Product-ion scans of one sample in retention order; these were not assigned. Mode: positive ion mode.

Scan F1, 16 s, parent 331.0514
[56.9652, 40] [72.9599, 3] [80.9480, 51] [82.9451, 36] [96.9218, 42] [98.9189, 13] [125.1073, 12] [128.0016, 7] [130.0174, 4] [142.0175, 11] [144.0334, 7] [156.0327, 4] [164.0231, 14] [172.0278, 4] [181.0638, 4] [182.0330, 4] [183.0433, 7] [197.0598, 8] [199.0753, 19] [200.0230, 8] [201.0551, 4] [211.1047, 7] [214.0574, 3] [214.8925, 3] [217.0860, 9] [219.0646, 3] [225.0548, 65] [231.0652, 10] [243.0650, 65] [244.0681, 4] [251.0335, 6] [261.0751, 13] [269.0438, 39] [287.0544, 100] [305.0655, 32] [331.0501, 85]

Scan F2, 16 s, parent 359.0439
[62.9821, 9] [80.9480, 1] [96.9217, 2] [112.8952, 1] [132.0031, 9] [134.0187, 4] [138.0524, 4] [146.0187, 4] [160.0346, 3] [162.0502, 1] [175.0451, 2] [178.0087, 2] [189.0610, 3] [191.0396, 1] [199.9904, 19] [204.0242, 13] [226.0058, 3] [228.0213, 1] [241.0165, 1] [243.0332, 2] [255.0324, 8] [257.0482, 8] [269.0480, 55] [270.0504, 2] [271.0632, 2] [283.0280, 2] [287.0584, 15] [288.0626, 1] [301.0376, 14] [313.0377, 2] [315.0531, 4] [341.0331, 1] [359.0435, 100]

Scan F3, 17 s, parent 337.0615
[61.9741, 1] [62.9821, 4] [72.0811, 2] [77.9689, 1] [80.9479, 5] [82.9450, 1] [132.0031, 18] [134.0186, 1] [138.0524, 7] [140.0681, 1] [146.0187, 6] [160.0345, 3] [162.0502, 2] [164.0294, 3] [174.0137, 1] [175.0453, 9] [178.0087, 6] [182.0422, 1] [187.0454, 1] [189.0611, 2] [190.0085, 1] [203.0401, 1] [203.0765, 15] [204.0242, 29] [205.0278, 1] [217.0559, 7] [221.0525, 2] [221.0874, 6] [233.0508, 7] [235.0660, 2] [247.0664, 7] [261.0453, 4] [265.0624, 2] [279.0558, 18] [293.0709, 1] [337.0613, 100]

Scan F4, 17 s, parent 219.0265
[62.9821, 6] [80.9480, 4] [82.9449, 100] [84.9599, 3] [85.0288, 2] [86.9931, 1] [87.9772, 2] [90.9766, 27] [98.9753, 6] [116.9857, 6] [134.9968, 4] [159.0504, 27] [160.0351, 1] [162.0506, 3] [177.0609, 20] [203.0399, 1]

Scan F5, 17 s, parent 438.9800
[62.9821, 4] [80.9479, 10] [82.9449, 2] [96.9216, 2] [135.0029, 3] [199.9902, 5] [255.0328, 2] [323.0199, 2] [337.0374, 1] [381.0208, 16] [403.0075, 100] [404.0103, 5]

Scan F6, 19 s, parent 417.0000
[62.9820, 5] [80.9477, 7] [82.9448, 2] [94.1240, 1] [96.9218, 2] [106.8751, 1] [132.0033, 1] [135.1144, 1] [161.8745, 1] [199.9905, 27] [204.0232, 1] [206.9029, 1] [255.0327, 10] [269.0480, 6] [281.3076, 1] [295.0251, 1] [300.9402, 2] [300.9769, 1] [309.0395, 1] [323.0195, 7] [337.0341, 7] [353.0296, 2] [359.0443, 11] [381.0252, 100] [382.0268, 4]

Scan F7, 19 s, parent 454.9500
[73.0997, 1] [80.9479, 43] [82.9447, 1] [96.9218, 8] [112.8958, 2] [162.0493, 2] [164.9313, 2] [174.1106, 2] [201.2590, 2] [396.9906, 100] [397.9936, 4] [408.9850, 3] [418.9806, 25] [426.9918, 2] [454.9485, 8]

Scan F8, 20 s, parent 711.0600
[80.9481, 7] [96.9218, 4] [132.0032, 6] [138.0521, 4] [150.8882, 3] [163.1653, 3] [164.8951, 3] [169.2037, 4] [175.0451, 5] [191.0418, 5] [203.0763, 22] [204.0242, 22] [233.0503, 5] [279.0559, 15] [337.0616, 100] [353.0352, 18] [375.0156, 14] [443.6984, 5] [475.7586, 5] [506.8781, 4] [661.6105, 5]

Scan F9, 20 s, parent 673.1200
[132.0031, 2] [138.0520, 2] [160.0338, 1] [182.0426, 1] [199.9910, 9] [203.0764, 2] [204.0246, 10] [220.7970, 1] [247.0672, 2] [255.0320, 2] [279.0560, 3] [315.0793, 74] [316.0825, 4] [323.0206, 1] [337.0616, 100] [338.0621, 2] [343.7237, 1] [359.0437, 4] [381.0245, 37] [610.8203, 1] [673.1144, 1]

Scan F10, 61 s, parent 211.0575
[55.9630, 6] [57.9659, 5] [102.9416, 6] [164.0520, 6] [166.9051, 6] [178.0862, 12] [211.0576, 100]

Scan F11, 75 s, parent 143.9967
[56.9652, 2] [78.9970, 2] [84.9597, 100] [97.0076, 16] [98.0961, 2] [102.0127, 3] [102.9702, 24] [120.0235, 43] [120.9808, 10] [121.0266, 1] [122.0192, 44] [143.9969, 1]

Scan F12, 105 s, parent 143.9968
[56.9652, 1] [60.9869, 1] [78.9967, 2] [84.9597, 100] [97.0075, 19] [102.0126, 1] [102.9702, 22] [120.0235, 45] [120.9806, 11] [122.0191, 48] [125.9863, 1]

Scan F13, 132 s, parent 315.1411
[57.0003, 3] [65.0969, 3] [70.0379, 3] [102.0912, 18] [128.1278, 3] [180.1997, 3] [284.2862, 4] [315.1400, 100]

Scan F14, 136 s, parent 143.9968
[56.9652, 2] [60.9581, 1] [60.9869, 1] [71.9519, 1] [78.9970, 4] [79.0180, 4] [84.9597, 100] [88.0230, 2] [97.0076, 24] [98.0958, 1] [102.0129, 4] [102.9702, 24] [120.0235, 64] [120.9807, 9] [121.0266, 2] [122.0191, 68]

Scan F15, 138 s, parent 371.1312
[63.9874, 5] [70.9706, 6] [74.0910, 8] [206.1167, 13] [207.1214, 8] [210.1484, 31] [246.0346, 9] [371.1309, 100]

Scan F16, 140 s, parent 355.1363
[62.9718, 5] [190.1223, 33] [355.1364, 100]

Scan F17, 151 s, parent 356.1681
[231.0995, 3] [356.1694, 100]

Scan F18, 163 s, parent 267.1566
[100.9328, 2] [117.0573, 29] [143.0726, 14] [145.0496, 3] [169.0519, 3] [224.9741, 12] [225.9686, 74] [267.1562, 100]

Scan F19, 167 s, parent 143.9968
[56.9651, 4] [60.9580, 4] [78.9971, 6] [79.0179, 16] [84.9597, 100] [88.0230, 10] [97.0075, 28] [98.0962, 1] [102.0130, 6] [102.9702, 23] [104.0084, 1] [120.0234, 75] [120.9805, 13] [121.0267, 2] [121.9661, 1] [122.0191, 100]

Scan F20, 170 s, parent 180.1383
[56.9652, 100] [57.0136, 1] [72.9374, 2] [97.9912, 33] [113.9636, 2] [116.0018, 45] [116.9718, 18] [123.0675, 3] [134.0124, 28] [139.9877, 3] [148.9614, 3] [152.0227, 4] [166.0776, 2] [180.1380, 95]

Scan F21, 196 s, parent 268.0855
[75.9575, 6] [122.0231, 5] [202.1484, 5] [227.0591, 34] [245.0694, 100] [255.8393, 5] [263.0804, 29]

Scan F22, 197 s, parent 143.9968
[56.9652, 6] [60.9580, 8] [70.0126, 1] [78.9971, 3] [79.0180, 18] [84.9597, 99] [88.0231, 10] [97.0075, 30] [102.0127, 5] [102.9701, 21] [104.0086, 2] [120.0235, 72] [120.9806, 13] [121.9660, 5] [122.0191, 100] [122.0646, 1] [138.9907, 1]

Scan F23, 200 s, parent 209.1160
[63.0776, 7] [84.9598, 100] [85.9633, 6] [87.0623, 6] [99.9341, 7] [102.9704, 24] [143.9964, 28] [144.9993, 7] [149.0597, 17] [149.0951, 11] [161.9485, 7] [162.9553, 7] [190.1600, 7] [191.1073, 12] [209.1157, 16]

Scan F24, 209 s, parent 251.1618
[250.1795, 31] [251.1232, 3] [251.1611, 100] [251.1835, 11]

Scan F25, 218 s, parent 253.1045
[84.9597, 28] [110.9669, 23] [114.0656, 23] [133.9790, 26] [134.0621, 22] [166.1370, 21] [222.1600, 31] [232.9283, 100] [250.9389, 34]

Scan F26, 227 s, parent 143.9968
[56.9653, 3] [60.9581, 7] [70.0125, 2] [71.9521, 1] [78.0913, 1] [78.9971, 3] [79.0179, 20] [84.9597, 94] [88.0231, 11] [97.0076, 22] [97.9911, 1] [102.0129, 3] [102.9702, 21] [120.0235, 58] [120.9805, 9] [121.9657, 5] [122.0191, 100] [134.0125, 2]

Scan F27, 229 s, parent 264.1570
[52.9078, 5] [53.0550, 4] [100.9146, 5] [171.1297, 5] [232.1701, 21] [237.0051, 6] [264.1566, 100]

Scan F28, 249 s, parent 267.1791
[83.0216, 17] [164.1410, 1] [207.1466, 26] [208.1501, 1] [267.1786, 100]

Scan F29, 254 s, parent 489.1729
[51.0541, 2] [56.9654, 4] [79.1139, 2] [118.0918, 3] [136.9208, 3] [138.0731, 3] [148.1137, 3] [172.9429, 27] [190.9528, 24] [195.9586, 4] [213.9698, 4] [223.8506, 3] [305.1901, 3] [327.1628, 6] [345.1740, 11] [363.1842, 6] [407.1196, 15] [425.1285, 34] [443.1406, 100] [444.1432, 11]

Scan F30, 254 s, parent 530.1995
[59.9455, 5] [87.9207, 5] [172.9424, 56] [190.9532, 32] [195.9579, 25] [213.9692, 25] [296.0259, 6] [425.1308, 30] [443.1404, 100]

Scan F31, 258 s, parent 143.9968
[56.9652, 6] [60.9581, 10] [67.8993, 1] [70.0129, 7] [78.9971, 2] [79.0180, 42] [84.9597, 74] [88.0231, 28] [89.0066, 1] [97.0074, 20] [98.0963, 3] [102.0128, 3] [102.9701, 23] [103.0543, 2] [120.0234, 48] [120.9807, 9] [121.9663, 10] [122.0191, 100]

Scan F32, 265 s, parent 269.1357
[120.0193, 5] [159.1159, 6] [269.1357, 100]

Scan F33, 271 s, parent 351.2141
[60.0418, 6] [220.8714, 7] [269.1062, 14] [287.1166, 56] [305.1262, 68] [351.2131, 100]

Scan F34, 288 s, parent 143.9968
[56.9652, 8] [60.9581, 10] [62.9294, 18] [70.0128, 6] [79.0180, 68] [84.9598, 73] [88.0232, 32] [97.0075, 17] [98.0964, 2] [102.9703, 17] [103.9555, 10] [120.0234, 35] [120.9647, 6] [120.9806, 7] [121.9660, 100] [122.0191, 95] [127.0111, 2] [134.0116, 2] [134.1059, 2]

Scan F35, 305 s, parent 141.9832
[56.9426, 4] [56.9651, 4] [58.9610, 4] [59.9306, 17] [60.0449, 2] [60.9581, 12] [70.0127, 4] [71.9005, 3] [72.9374, 28] [74.0966, 4] [75.1000, 12] [79.0180, 61] [83.9300, 2] [88.0231, 52] [90.9477, 9] [97.0075, 5] [97.0286, 4] [100.9567, 5] [107.9498, 3] [113.9636, 21] [116.9716, 3] [118.9672, 100] [120.0236, 29] [131.9740, 3]

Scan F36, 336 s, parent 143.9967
[56.9652, 11] [60.9579, 6] [62.9294, 8] [70.0128, 12] [72.8954, 1] [79.0180, 100] [81.0142, 2] [84.9597, 32] [88.0231, 67] [97.0076, 4] [97.0283, 2] [102.9700, 6] [103.0541, 5] [103.9555, 5] [120.0235, 9] [120.9649, 4] [120.9805, 2] [121.9661, 48] [122.0191, 29]

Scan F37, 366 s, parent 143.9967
[56.9652, 11] [60.9579, 5] [62.9295, 8] [70.0127, 14] [79.0180, 100] [84.9597, 20] [88.0231, 63] [89.0209, 1] [97.0073, 2] [97.0284, 4] [102.9702, 4] [103.0540, 2] [103.9554, 4] [120.0234, 4] [120.9647, 4] [120.9801, 2] [121.9660, 40] [122.0191, 16]

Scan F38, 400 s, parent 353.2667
[52.9721, 6] [59.9224, 5] [88.9093, 7] [180.7962, 6] [182.8757, 6] [230.1396, 19] [239.2886, 7] [252.3182, 6] [353.2668, 100]

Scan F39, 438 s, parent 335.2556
[67.0545, 7] [80.9483, 7] [81.0700, 17] [83.0856, 15] [95.0855, 13] [109.1010, 10] [121.1009, 7] [229.0800, 6] [319.3038, 9] [335.2563, 100]

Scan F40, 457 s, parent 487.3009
[57.0703, 48] [85.9267, 2] [114.0304, 3] [115.9106, 2] [144.0796, 2] [263.0466, 40] [319.1085, 71] [375.1719, 100] [376.1750, 6] [404.9147, 3] [431.2352, 22] [451.3026, 32]

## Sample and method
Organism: Homo sapiens
Instrument: Q Exactive
Clinical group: sleep deprivation
Time: Visit1
Material: blood plasma
Extract: methanol-water (4:1)
Method: C18 positive mode Q Exactive
Sampling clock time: 17:20
Study: ONR Primary - Human-Plasma
Tags: GNPS, metabolomics, sleep, humans
